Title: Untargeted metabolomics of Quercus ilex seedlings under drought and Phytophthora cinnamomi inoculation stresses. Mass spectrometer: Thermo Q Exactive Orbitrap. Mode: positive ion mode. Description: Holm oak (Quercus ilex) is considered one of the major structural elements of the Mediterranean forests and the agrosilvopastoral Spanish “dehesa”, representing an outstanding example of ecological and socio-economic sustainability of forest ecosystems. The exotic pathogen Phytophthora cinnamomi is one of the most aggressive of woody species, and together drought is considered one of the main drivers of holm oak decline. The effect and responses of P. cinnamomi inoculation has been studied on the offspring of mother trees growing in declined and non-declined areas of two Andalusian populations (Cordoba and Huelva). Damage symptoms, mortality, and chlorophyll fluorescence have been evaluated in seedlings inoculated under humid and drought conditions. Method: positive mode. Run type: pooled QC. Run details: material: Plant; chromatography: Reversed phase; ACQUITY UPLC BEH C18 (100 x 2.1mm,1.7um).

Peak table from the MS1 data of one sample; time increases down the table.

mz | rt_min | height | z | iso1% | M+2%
563.2300 | 5.45 | 1.2e6 | - | - | -
459.2198 | 5.45 | 8.3e5 | - | - | -
249.1117 | 5.46 | 9.1e6 | - | - | -
209.1144 | 5.46 | 6.8e6 | 1 | 9 | -
547.1777 | 5.46 | 6.6e6 | 1 | 26 | -
193.0857 | 5.46 | 4.0e6 | - | - | -
187.1325 | 5.46 | 3.1e6 | - | - | -
447.1616 | 5.46 | 2.1e6 | - | - | -
475.1775 | 5.46 | 1.7e6 | - | - | -
542.2224 | 5.46 | 1.6e6 | - | - | -
162.0910 | 5.46 | 1.5e6 | - | - | -
232.1903 | 5.46 | 1.3e6 | - | - | -
279.1198 | 5.46 | 1.0e6 | - | - | -
363.1431 | 5.48 | 6.5e6 | 1 | 19 | -
147.0437 | 5.48 | 3.9e6 | 1 | 9 | -
413.2136 | 5.48 | 2.3e6 | - | - | -
575.1726 | 5.48 | 2.1e6 | 1 | 29 | -
479.1516 | 5.48 | 1.1e6 | - | - | -
481.1674 | 5.48 | 9.3e5 | - | - | -
211.0961 | 5.49 | 4.6e6 | - | - | -
383.1305 | 5.49 | 2.4e6 | - | - | -
545.1981 | 5.49 | 1.5e6 | - | - | -
447.2211 | 5.49 | 1.4e6 | 1 | 23 | -
591.2036 | 5.49 | 1.3e6 | - | - | -
325.1276 | 5.49 | 1.1e6 | - | - | -
378.1750 | 5.49 | 9.6e5 | - | - | -
319.0807 | 5.49 | 8.8e5 | - | - | -
389.1775 | 5.50 | 4.8e6 | 1 | 18 | -
361.1639 | 5.50 | 4.3e6 | 1 | 23 | -
443.1901 | 5.50 | 4.3e6 | - | - | -
263.1273 | 5.50 | 3.9e6 | - | - | -
465.1722 | 5.50 | 2.7e6 | - | - | -
205.1431 | 5.50 | 2.4e6 | - | - | -
575.2093 | 5.50 | 2.0e6 | - | - | -
233.1168 | 5.50 | 1.4e6 | - | - | -
529.2035 | 5.52 | 5.9e6 | - | - | -
524.2481 | 5.52 | 2.7e6 | - | - | -
397.1638 | 5.52 | 2.4e6 | 1 | 25 | -
309.0962 | 5.52 | 1.4e6 | - | - | -
341.1378 | 5.52 | 1.0e6 | - | - | -
571.1987 | 5.53 | 3.8e6 | 1 | 27 | -
545.1618 | 5.53 | 3.2e6 | 1 | 26 | -
289.0702 | 5.53 | 2.5e6 | - | - | -
402.1835 | 5.53 | 1.6e6 | - | - | -
207.1013 | 5.53 | 1.6e6 | - | - | -
579.2194 | 5.53 | 1.5e6 | 1 | 37 | -
471.0524 | 5.53 | 1.5e6 | 1 | 22 | -
417.1514 | 5.53 | 1.3e6 | - | - | -
531.2038 | 5.53 | 1.2e6 | 1 | 23 | -
415.1742 | 5.53 | 1.0e6 | - | - | -
482.2586 | 5.53 | 9.4e5 | - | - | -
435.1618 | 5.53 | 9.2e5 | - | - | -
137.0958 | 5.55 | 5.4e6 | - | - | -
175.1477 | 5.55 | 5.3e6 | - | - | -
597.2295 | 5.55 | 4.8e6 | 1 | 38 | -
449.0705 | 5.55 | 3.5e6 | - | - | -
155.1063 | 5.55 | 2.8e6 | - | - | -
163.1114 | 5.55 | 2.0e6 | - | - | -
601.1176 | 5.55 | 1.9e6 | - | - | -
211.1299 | 5.55 | 1.7e6 | - | - | -
339.1883 | 5.55 | 9.8e5 | - | - | -
455.2113 | 5.55 | 9.6e5 | - | - | -
109.1010 | 5.56 | 8.8e6 | 1 | 9 | -
149.0958 | 5.56 | 6.2e6 | - | - | -
163.1478 | 5.56 | 5.7e6 | - | - | -
348.2010 | 5.56 | 5.4e6 | - | - | -
272.2215 | 5.56 | 5.3e6 | 1 | 17 | -
123.0801 | 5.56 | 2.9e6 | - | - | -
173.1321 | 5.56 | 2.9e6 | - | - | -
461.1620 | 5.56 | 2.8e6 | - | - | -
211.1688 | 5.56 | 2.7e6 | - | - | -
121.0645 | 5.56 | 2.4e6 | - | - | -
149.1322 | 5.56 | 2.2e6 | - | - | -
183.1376 | 5.56 | 1.9e6 | - | - | -
137.1322 | 5.56 | 1.3e6 | - | - | -
376.2322 | 5.56 | 1.2e6 | - | - | -
501.1932 | 5.57 | 8.4e6 | 1 | 22 | -
303.0130 | 5.57 | 5.0e6 | 1 | 18 | -
585.2740 | 5.57 | 4.5e6 | 1 | 28 | -
533.2194 | 5.57 | 3.7e6 | 1 | 22 | -
517.2247 | 5.57 | 2.6e6 | 1 | 24 | -
355.1720 | 5.57 | 2.4e6 | - | - | -
471.1828 | 5.57 | 2.0e6 | - | - | -
521.2006 | 5.57 | 2.0e6 | - | - | -
479.2117 | 5.57 | 1.7e6 | - | - | -
253.1405 | 5.57 | 1.4e6 | - | - | -
415.1578 | 5.57 | 1.2e6 | - | - | -
507.2036 | 5.57 | 1.1e6 | - | - | -
107.0853 | 5.59 | 8.0e6 | 1 | 9 | -
437.1419 | 5.59 | 4.1e6 | 1 | 22 | -
200.1430 | 5.59 | 3.7e6 | - | - | -
139.1114 | 5.59 | 2.9e6 | - | - | -
255.0899 | 5.59 | 2.7e6 | - | - | -
93.0697 | 5.59 | 2.3e6 | - | - | -
270.2059 | 5.59 | 2.0e6 | - | - | -
301.0337 | 5.59 | 1.8e6 | - | - | -
411.1982 | 5.59 | 1.7e6 | 1 | 21 | -
179.1064 | 5.59 | 1.3e6 | - | - | -
167.1427 | 5.59 | 1.1e6 | - | - | -
293.1014 | 5.59 | 1.1e6 | - | - | -
188.1641 | 5.59 | 1.0e6 | - | - | -
507.1829 | 5.59 | 9.9e5 | - | - | -
137.0594 | 5.60 | 4.0e6 | - | - | -
303.1222 | 5.60 | 1.0e6 | - | - | -
207.1013 | 5.60 | 8.8e5 | - | - | -
209.1172 | 5.61 | 6.7e6 | - | - | -
227.1273 | 5.61 | 6.4e6 | - | - | -
167.0699 | 5.61 | 6.3e6 | - | - | -
601.2091 | 5.61 | 5.8e6 | 1 | 26 | -
225.1118 | 5.61 | 2.2e6 | - | - | -
525.1569 | 5.61 | 1.8e6 | - | - | -
171.1376 | 5.61 | 1.6e6 | - | - | -
273.0752 | 5.61 | 1.3e6 | - | - | -
435.1278 | 5.61 | 1.2e6 | - | - | -
239.1248 | 5.61 | 1.2e6 | - | - | -
251.1612 | 5.61 | 1.1e6 | - | - | -
153.0907 | 5.63 | 9.0e6 | - | - | -
133.1009 | 5.63 | 5.3e6 | 1 | 12 | -
127.0751 | 5.63 | 4.4e6 | - | - | -
437.1224 | 5.63 | 3.6e6 | 1 | 30 | -
515.1882 | 5.63 | 3.2e6 | 1 | 30 | -
111.0802 | 5.63 | 2.8e6 | - | - | -
165.0907 | 5.63 | 2.4e6 | - | - | -
385.1462 | 5.63 | 2.3e6 | - | - | -
113.0594 | 5.63 | 1.9e6 | - | - | -
311.1163 | 5.63 | 1.5e6 | - | - | -
83.0853 | 5.63 | 1.5e6 | - | - | -
317.1014 | 5.63 | 1.4e6 | - | - | -
125.0959 | 5.63 | 1.4e6 | - | - | -
339.7669 | 5.63 | 1.2e6 | - | - | -
489.1932 | 5.63 | 1.1e6 | - | - | -
459.1043 | 5.63 | 1.1e6 | - | - | -
141.0907 | 5.63 | 9.1e5 | - | - | -
510.2328 | 5.63 | 9.1e5 | - | - | -
223.1688 | 5.63 | 8.8e5 | - | - | -
343.1414 | 5.63 | 8.4e5 | - | - | -
191.1038 | 5.64 | 5.8e6 | 1 | 12 | -
495.1125 | 5.64 | 3.9e6 | - | - | -
109.0646 | 5.64 | 3.3e6 | - | - | -
619.2561 | 5.64 | 2.2e6 | 1 | 34 | -
563.2089 | 5.64 | 1.9e6 | 1 | 32 | -
517.0944 | 5.64 | 1.8e6 | - | - | -
333.0597 | 5.64 | 1.0e6 | - | - | -
377.1588 | 5.64 | 9.4e5 | - | - | -
597.2744 | 5.64 | 9.1e5 | - | - | -
177.0542 | 5.64 | 8.4e5 | - | - | -
555.2638 | 5.65 | 5.3e6 | 1 | 23 | -
331.1534 | 5.65 | 4.8e6 | 1 | 23 | -
572.2903 | 5.65 | 1.9e6 | - | - | -
547.2352 | 5.65 | 1.7e6 | - | - | -
297.1090 | 5.65 | 1.2e6 | - | - | -
613.2249 | 5.65 | 8.6e5 | - | - | -
405.3140 | 5.67 | 2.5e6 | 2 | 53 | -
416.3050 | 5.67 | 2.2e6 | 2 | 40 | -
421.1461 | 5.67 | 2.0e6 | - | - | -
241.0677 | 5.67 | 1.7e6 | - | - | -
467.1514 | 5.67 | 1.6e6 | - | - | -
362.7695 | 5.67 | 1.5e6 | - | - | -
361.1639 | 5.67 | 1.5e6 | - | - | -
387.2006 | 5.67 | 1.3e6 | - | - | -
435.2220 | 5.67 | 1.1e6 | - | - | -
625.2245 | 5.67 | 8.5e5 | - | - | -
209.0805 | 5.68 | 6.4e6 | 1 | 12 | -
364.1959 | 5.68 | 5.5e6 | - | - | -
598.2484 | 5.68 | 4.6e6 | - | - | -
265.1066 | 5.68 | 4.3e6 | - | - | -
181.1219 | 5.68 | 3.9e6 | 1 | 11 | -
428.2118 | 5.68 | 2.8e6 | 1 | 27 | -
335.1330 | 5.68 | 2.7e6 | - | - | -
114.0911 | 5.68 | 2.3e6 | - | - | -
145.0856 | 5.68 | 2.1e6 | - | - | -
288.2277 | 5.68 | 1.9e6 | - | - | -
205.0857 | 5.68 | 1.9e6 | - | - | -
411.1853 | 5.68 | 1.8e6 | - | - | -
393.1748 | 5.68 | 1.5e6 | - | - | -
185.1170 | 5.68 | 1.3e6 | - | - | -
424.2170 | 5.68 | 1.2e6 | - | - | -
349.1485 | 5.68 | 1.1e6 | - | - | -
469.1312 | 5.68 | 1.1e6 | - | - | -
392.2271 | 5.68 | 9.9e5 | - | - | -
191.0910 | 5.68 | 9.5e5 | - | - | -
469.1809 | 5.69 | 5.8e6 | 1 | 23 | -
429.1726 | 5.69 | 5.6e6 | 1 | 21 | -
311.1484 | 5.69 | 5.2e6 | 1 | 17 | -
491.1625 | 5.69 | 4.7e6 | - | - | -
609.2297 | 5.69 | 1.9e6 | - | - | -
327.1585 | 5.69 | 1.8e6 | - | - | -
303.1222 | 5.69 | 1.5e6 | - | - | -
333.1327 | 5.69 | 1.4e6 | - | - | -
389.1797 | 5.69 | 1.2e6 | - | - | -
254.0674 | 5.69 | 1.2e6 | - | - | -
345.1690 | 5.69 | 1.1e6 | - | - | -
486.2065 | 5.69 | 9.1e5 | - | - | -
209.1144 | 5.71 | 8.6e6 | 1 | 11 | -
595.2139 | 5.71 | 4.6e6 | 1 | 34 | -
345.1327 | 5.71 | 4.3e6 | 1 | 23 | -
482.2588 | 5.71 | 3.9e6 | 1 | 25 | -
465.2323 | 5.71 | 3.8e6 | 1 | 28 | -
447.2218 | 5.71 | 3.7e6 | 1 | 25 | -
211.0961 | 5.71 | 3.2e6 | 1 | 15 | -
252.0932 | 5.71 | 1.7e6 | - | - | -
187.1325 | 5.71 | 1.4e6 | - | - | -
448.1593 | 5.71 | 9.2e5 | - | - | -
505.2250 | 5.71 | 8.8e5 | - | - | -
528.2431 | 5.72 | 8.0e6 | 1 | 27 | -
347.1484 | 5.72 | 7.3e6 | 1 | 20 | -
493.2060 | 5.72 | 5.7e6 | 1 | 27 | -
193.0857 | 5.72 | 5.2e6 | 1 | 11 | -
375.1432 | 5.72 | 4.9e6 | 1 | 21 | -
461.1774 | 5.72 | 4.4e6 | - | - | -
317.1379 | 5.72 | 4.4e6 | - | - | -
371.1671 | 5.72 | 4.2e6 | - | - | -
457.1850 | 5.72 | 3.4e6 | 1 | 28 | -
569.2794 | 5.72 | 3.1e6 | 1 | 34 | -
451.1568 | 5.72 | 2.0e6 | 1 | 23 | -
366.2117 | 5.72 | 1.9e6 | - | - | -
103.0540 | 5.72 | 1.9e6 | - | - | -
175.0750 | 5.72 | 1.4e6 | - | - | -
127.1115 | 5.72 | 1.3e6 | - | - | -
485.1986 | 5.72 | 1.2e6 | - | - | -
631.1285 | 5.72 | 1.2e6 | - | - | -
465.1725 | 5.72 | 1.0e6 | - | - | -
635.2514 | 5.72 | 9.4e5 | - | - | -
193.1584 | 5.74 | 4.9e6 | - | - | -
211.1689 | 5.74 | 4.4e6 | - | - | -
353.1567 | 5.74 | 3.8e6 | 1 | 19 | -
251.1612 | 5.74 | 2.7e6 | - | - | -
445.1825 | 5.74 | 2.3e6 | - | - | -
303.0494 | 5.74 | 2.3e6 | - | - | -
175.1478 | 5.74 | 1.8e6 | - | - | -
289.1641 | 5.74 | 1.5e6 | - | - | -
270.2059 | 5.74 | 1.4e6 | - | - | -
331.1745 | 5.74 | 1.1e6 | - | - | -
435.0915 | 5.75 | 8.3e6 | 1 | 22 | -
468.2432 | 5.75 | 6.6e6 | 1 | 24 | -
433.2061 | 5.75 | 6.1e6 | 1 | 21 | -
623.0996 | 5.75 | 2.2e6 | - | - | -
457.0733 | 5.75 | 1.9e6 | - | - | -
253.1430 | 5.75 | 1.4e6 | - | - | -
416.1989 | 5.75 | 1.2e6 | - | - | -
413.2141 | 5.75 | 1.1e6 | - | - | -
371.2057 | 5.75 | 9.0e5 | - | - | -
385.1462 | 5.75 | 8.5e5 | - | - | -
247.1300 | 5.76 | 6.2e6 | - | - | -
427.1932 | 5.76 | 2.4e6 | - | - | -
423.2002 | 5.76 | 1.2e6 | - | - | -
566.2438 | 5.76 | 1.0e6 | - | - | -
405.1898 | 5.76 | 8.6e5 | - | - | -
360.2551 | 5.78 | 6.0e6 | 2 | 39 | -
697.5210 | 5.78 | 4.1e6 | 1 | 43 | -
431.1882 | 5.78 | 3.8e6 | - | - | -
129.0543 | 5.78 | 3.0e6 | - | - | -
577.2245 | 5.78 | 2.5e6 | 1 | 26 | -
426.2325 | 5.78 | 2.2e6 | - | - | -
491.1727 | 5.78 | 2.1e6 | 1 | 22 | -
391.1743 | 5.78 | 1.5e6 | - | - | -
613.2248 | 5.78 | 9.0e5 | - | - | -
627.2400 | 5.79 | 9.1e6 | 1 | 31 | 8
477.1933 | 5.79 | 4.9e6 | 1 | 22 | -
621.2718 | 5.79 | 2.1e6 | 1 | 30 | -
350.2169 | 5.79 | 2.0e6 | - | - | -
272.2215 | 5.79 | 1.9e6 | - | - | -
389.1589 | 5.79 | 1.5e6 | - | - | -
207.1014 | 5.79 | 1.2e6 | - | - | -
533.2193 | 5.79 | 1.0e6 | - | - | -
241.0677 | 5.79 | 9.2e5 | - | - | -
183.0650 | 5.79 | 8.6e5 | - | - | -
556.2024 | 5.79 | 8.5e5 | - | - | -
429.1723 | 5.80 | 6.1e6 | 1 | 17 | 29
503.2088 | 5.80 | 3.1e6 | 1 | 23 | -
561.1568 | 5.80 | 3.0e6 | 1 | 28 | -
389.1795 | 5.80 | 1.4e6 | - | - | -
424.2168 | 5.80 | 1.1e6 | - | - | -
662.2221 | 5.80 | 9.0e5 | - | - | -
513.1571 | 5.80 | 8.3e5 | - | - | -
134.9962 | 5.82 | 6.2e6 | - | - | -
137.1322 | 5.82 | 4.7e6 | - | - | -
489.2306 | 5.82 | 2.4e6 | 1 | 27 | -
155.1427 | 5.82 | 2.1e6 | - | - | -
343.1355 | 5.82 | 1.5e6 | - | - | -
81.0697 | 5.82 | 1.0e6 | - | - | -
401.2865 | 5.83 | 3.0e6 | - | - | -
444.2219 | 5.83 | 1.9e6 | - | - | -
427.1569 | 5.83 | 1.1e6 | - | - | -
517.2249 | 5.83 | 1.1e6 | - | - | -
379.3046 | 5.83 | 8.6e5 | - | - | -
409.1826 | 5.85 | 6.0e6 | 1 | 20 | -
415.1954 | 5.85 | 5.5e6 | - | - | -
447.1464 | 5.85 | 4.9e6 | - | - | -
547.2351 | 5.85 | 4.2e6 | 1 | 28 | -
579.2191 | 5.85 | 4.2e6 | 1 | 34 | -
397.1849 | 5.85 | 2.6e6 | - | - | -
245.0854 | 5.85 | 2.5e6 | 2 | 17 | -
437.1223 | 5.85 | 2.5e6 | - | - | -
593.1640 | 5.85 | 2.4e6 | - | - | -
263.1249 | 5.85 | 1.8e6 | - | - | -
241.1430 | 5.85 | 1.6e6 | - | - | -
273.1667 | 5.85 | 1.2e6 | - | - | -
525.2532 | 5.85 | 1.0e6 | - | - | -
379.1743 | 5.85 | 9.9e5 | - | - | -
435.1640 | 5.85 | 8.9e5 | - | - | -
459.1042 | 5.85 | 8.6e5 | - | - | -
249.1117 | 5.86 | 6.1e6 | 1 | 15 | -
133.1009 | 5.86 | 4.9e6 | - | - | -
163.1325 | 5.86 | 4.3e6 | - | - | -
406.2427 | 5.86 | 3.7e6 | 1 | 21 | -
471.1828 | 5.86 | 3.2e6 | 1 | 21 | -
173.1321 | 5.86 | 3.0e6 | - | - | -
432.1644 | 5.86 | 2.0e6 | - | - | -
238.1408 | 5.86 | 2.0e6 | - | - | -
471.0888 | 5.86 | 1.6e6 | - | - | -
147.1165 | 5.86 | 1.5e6 | - | - | -
413.1778 | 5.86 | 1.4e6 | - | - | -
492.2065 | 5.86 | 1.3e6 | - | - | -
267.1222 | 5.86 | 1.2e6 | - | - | -
389.2162 | 5.86 | 1.2e6 | - | - | -
525.2299 | 5.86 | 1.0e6 | - | - | -
216.1590 | 5.87 | 5.2e6 | - | - | -
449.1070 | 5.87 | 2.5e6 | - | - | -
114.0910 | 5.87 | 2.1e6 | - | - | -
196.0026 | 5.89 | 6.5e6 | - | - | -
569.2793 | 5.89 | 6.5e6 | 1 | 31 | -
302.6903 | 5.89 | 5.5e6 | 2 | 40 | -
209.1143 | 5.89 | 5.0e6 | - | - | -
611.4842 | 5.89 | 4.1e6 | 1 | 38 | -
583.4531 | 5.89 | 3.7e6 | - | - | -
653.1099 | 5.89 | 2.9e6 | - | - | -
586.3055 | 5.89 | 2.0e6 | 1 | 29 | -
304.1168 | 5.89 | 1.6e6 | 2 | 35 | -
153.0335 | 5.89 | 1.1e6 | - | - | -
219.1011 | 5.90 | 5.1e6 | - | - | -
435.2217 | 5.90 | 4.5e6 | 1 | 22 | -
479.1878 | 5.90 | 1.8e6 | - | - | -
539.2685 | 5.90 | 1.7e6 | - | - | -
175.1477 | 5.90 | 1.4e6 | - | - | -
453.1725 | 5.90 | 1.2e6 | - | - | -
396.3089 | 5.90 | 1.1e6 | - | - | -
237.0878 | 5.90 | 9.8e5 | - | - | -
561.2507 | 5.91 | 4.4e6 | 1 | 26 | -
233.1168 | 5.91 | 1.3e6 | - | - | -
283.1535 | 5.91 | 1.1e6 | - | - | -
350.2166 | 5.93 | 5.4e6 | 1 | 15 | -
459.1252 | 5.93 | 3.2e6 | - | - | -
449.0704 | 5.93 | 2.0e6 | - | - | -
461.8558 | 5.93 | 1.6e6 | - | - | -
207.1015 | 5.93 | 1.6e6 | - | - | -
391.1733 | 5.93 | 1.1e6 | - | - | -
107.0488 | 5.93 | 1.0e6 | - | - | -
353.7642 | 5.93 | 9.5e5 | - | - | -
451.1565 | 5.94 | 6.2e6 | 1 | 23 | -
627.2399 | 5.94 | 5.3e6 | 1 | 34 | -
413.1198 | 5.94 | 5.1e6 | - | - | -
547.2139 | 5.94 | 4.4e6 | 1 | 34 | -
413.1773 | 5.94 | 4.1e6 | 1 | 21 | -
391.1379 | 5.94 | 3.8e6 | - | - | -
401.2865 | 5.94 | 3.3e6 | - | - | -
321.1302 | 5.94 | 2.8e6 | - | - | -
408.1639 | 5.94 | 2.5e6 | - | - | -
485.1984 | 5.94 | 2.2e6 | 1 | 27 | -
503.2089 | 5.94 | 2.2e6 | - | - | -
299.1483 | 5.94 | 1.1e6 | - | - | -
379.3046 | 5.94 | 1.1e6 | - | - | -
407.1691 | 5.94 | 1.0e6 | - | - | -
421.1462 | 5.94 | 8.8e5 | - | - | -
107.0853 | 5.95 | 6.5e6 | 1 | 9 | -
399.2708 | 5.95 | 4.1e6 | 1 | 21 | -
193.1194 | 5.95 | 2.6e6 | - | - | -
95.0853 | 5.95 | 2.5e6 | - | - | -
531.2398 | 5.95 | 1.7e6 | - | - | -
593.2193 | 5.95 | 1.6e6 | - | - | -
293.1013 | 5.95 | 1.2e6 | - | - | -
93.0696 | 5.95 | 1.2e6 | - | - | -
405.1284 | 5.95 | 1.1e6 | - | - | -
427.1566 | 5.95 | 1.0e6 | - | - | -
508.2141 | 5.95 | 1.0e6 | - | - | -
135.0801 | 5.97 | 5.8e6 | - | - | -
251.1612 | 5.97 | 5.7e6 | 1 | 14 | -
177.1634 | 5.97 | 5.2e6 | 1 | 15 | -
595.2134 | 5.97 | 5.0e6 | 1 | 34 | -
347.1482 | 5.97 | 4.4e6 | 1 | 26 | -
345.1326 | 5.97 | 4.1e6 | - | - | -
375.1430 | 5.97 | 4.0e6 | - | - | -
397.2188 | 5.97 | 3.9e6 | - | - | -
195.1740 | 5.97 | 3.5e6 | - | - | -
163.0601 | 5.97 | 2.2e6 | - | - | -
455.1578 | 5.97 | 2.2e6 | - | - | -
507.1124 | 5.97 | 2.1e6 | - | - | -
409.1611 | 5.97 | 2.0e6 | - | - | -
424.1168 | 5.97 | 2.0e6 | - | - | -
417.2110 | 5.97 | 1.7e6 | - | - | -
392.2635 | 5.97 | 1.5e6 | - | - | -
105.0696 | 5.97 | 1.5e6 | - | - | -
165.1270 | 5.97 | 1.2e6 | - | - | -
657.2503 | 5.97 | 8.3e5 | - | - | -
149.1322 | 5.98 | 7.2e6 | - | - | -
121.1009 | 5.98 | 5.5e6 | 1 | 12 | -
173.1321 | 5.98 | 2.8e6 | - | - | -
163.1477 | 5.98 | 2.6e6 | - | - | -
403.1567 | 5.98 | 2.3e6 | - | - | -
452.2480 | 5.98 | 2.2e6 | - | - | -
